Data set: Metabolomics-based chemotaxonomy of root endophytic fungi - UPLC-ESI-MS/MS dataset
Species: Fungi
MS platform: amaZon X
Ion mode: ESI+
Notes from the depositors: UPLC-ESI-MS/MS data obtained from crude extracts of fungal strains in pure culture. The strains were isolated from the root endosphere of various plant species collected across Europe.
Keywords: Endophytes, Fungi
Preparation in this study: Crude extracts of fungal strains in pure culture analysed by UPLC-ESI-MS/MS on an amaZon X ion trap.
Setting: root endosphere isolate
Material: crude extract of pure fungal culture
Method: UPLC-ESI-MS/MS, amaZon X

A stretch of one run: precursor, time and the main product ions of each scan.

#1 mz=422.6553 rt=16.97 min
364.204 3
351.250 5
350.282 14
338.240 5
337.244 37
336.220 100
322.245 9
195.136 4
148.093 12
134.076 11

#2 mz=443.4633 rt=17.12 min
427.208 25
426.172 32
425.319 21
338.178 22
323.709 26
316.084 22
315.147 30
301.194 26
261.990 22
261.078 100

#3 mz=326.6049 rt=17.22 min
186.191 100
184.177 6
175.041 3

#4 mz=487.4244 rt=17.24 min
471.290 79
445.261 30
441.222 53
428.313 28
351.245 29
344.177 49
337.059 38
336.705 32
306.089 39
305.064 100

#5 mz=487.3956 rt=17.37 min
478.355 34
471.272 63
469.385 39
441.270 63
346.180 36
345.137 33
344.185 33
339.051 57
315.136 40
305.121 100

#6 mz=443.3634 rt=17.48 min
441.295 31
427.195 43
423.306 25
337.166 53
329.149 48
315.130 40
301.113 31
300.146 29
275.106 33
261.076 100

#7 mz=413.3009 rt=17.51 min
395.360 18
383.150 22
373.236 23
327.013 18
302.048 28
301.040 100
258.963 39
244.964 24
243.839 22
171.014 20

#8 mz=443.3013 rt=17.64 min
425.220 100
339.110 45
337.049 54
315.678 41
315.094 61
309.039 36
306.767 43
300.962 38
300.145 57
261.055 98

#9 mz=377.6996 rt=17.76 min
308.786 14
307.218 19
294.147 14
293.166 100
279.148 15
269.146 14
253.183 16
251.140 48
209.155 12
195.021 12

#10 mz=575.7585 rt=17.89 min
573.382 52
558.705 62
557.443 59
556.328 56
535.780 57
533.416 51
504.889 50
339.214 57
319.185 100
265.206 75

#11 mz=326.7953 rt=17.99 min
323.745 6
311.068 5
304.775 6
301.898 6
301.673 10
292.162 4
232.928 13
187.158 9
186.187 100
145.065 5

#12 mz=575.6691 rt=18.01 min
573.501 55
555.713 100
555.000 53
553.193 54
551.701 70
550.538 78
532.615 53
265.231 89
241.249 59
237.143 65

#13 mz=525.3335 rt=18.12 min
523.012 74
512.604 55
507.123 60
503.255 91
502.746 79
502.540 70
501.772 52
473.814 75
445.367 63
327.119 100

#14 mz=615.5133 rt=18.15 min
598.395 29
597.422 100
595.948 15
593.567 10
573.563 11
541.532 11
523.396 27
505.299 11
487.361 11
277.093 10

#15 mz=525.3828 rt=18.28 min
522.753 88
519.454 77
516.694 74
508.464 73
505.501 74
501.547 67
499.585 65
482.813 89
426.139 84
327.122 100

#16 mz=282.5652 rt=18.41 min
265.244 78
259.772 21
247.214 100
241.775 23
202.005 18
191.131 20
184.026 25
163.102 16
151.060 21
149.107 20

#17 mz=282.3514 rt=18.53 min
265.228 45
258.905 16
248.171 20
247.191 100
241.837 17
191.225 20
183.907 21
177.096 16
149.109 14
109.098 16

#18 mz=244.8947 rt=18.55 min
228.903 8
227.788 7
226.943 11
217.138 22
201.941 17
199.961 8
184.021 11
172.975 100
170.958 9
120.073 16

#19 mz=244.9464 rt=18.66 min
228.957 6
226.227 6
220.933 5
220.232 6
217.084 15
214.902 6
201.809 8
172.984 100
171.005 8
120.105 10

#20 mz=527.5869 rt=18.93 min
504.783 19
500.931 15
500.444 39
500.078 17
499.731 100
498.690 16
497.700 24
481.719 51
479.735 15
452.733 18

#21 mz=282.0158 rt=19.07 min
265.237 77
264.143 17
263.136 45
257.822 15
249.012 18
247.200 100
245.206 13
163.098 34
149.122 14
121.105 14

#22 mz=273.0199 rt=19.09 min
254.998 43
253.114 88
252.836 46
250.033 56
248.147 91
244.290 45
230.953 100
225.862 46
210.897 74
121.070 45

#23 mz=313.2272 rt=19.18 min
307.020 17
257.266 27
239.069 34
237.141 14
219.082 23
137.174 19
135.044 20
123.063 31
109.083 100
103.069 22

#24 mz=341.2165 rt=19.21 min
324.102 45
294.876 37
286.241 30
285.251 100
267.194 44
265.195 28
247.246 31
123.053 53
111.090 33
109.099 64

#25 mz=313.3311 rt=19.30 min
297.130 26
295.138 53
270.822 36
257.172 46
248.958 34
239.208 43
219.101 27
123.136 83
111.012 30
109.109 100

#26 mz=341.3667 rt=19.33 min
322.096 37
321.803 44
306.866 46
286.197 58
285.137 78
193.196 59
137.083 45
125.076 39
123.093 55
109.144 100
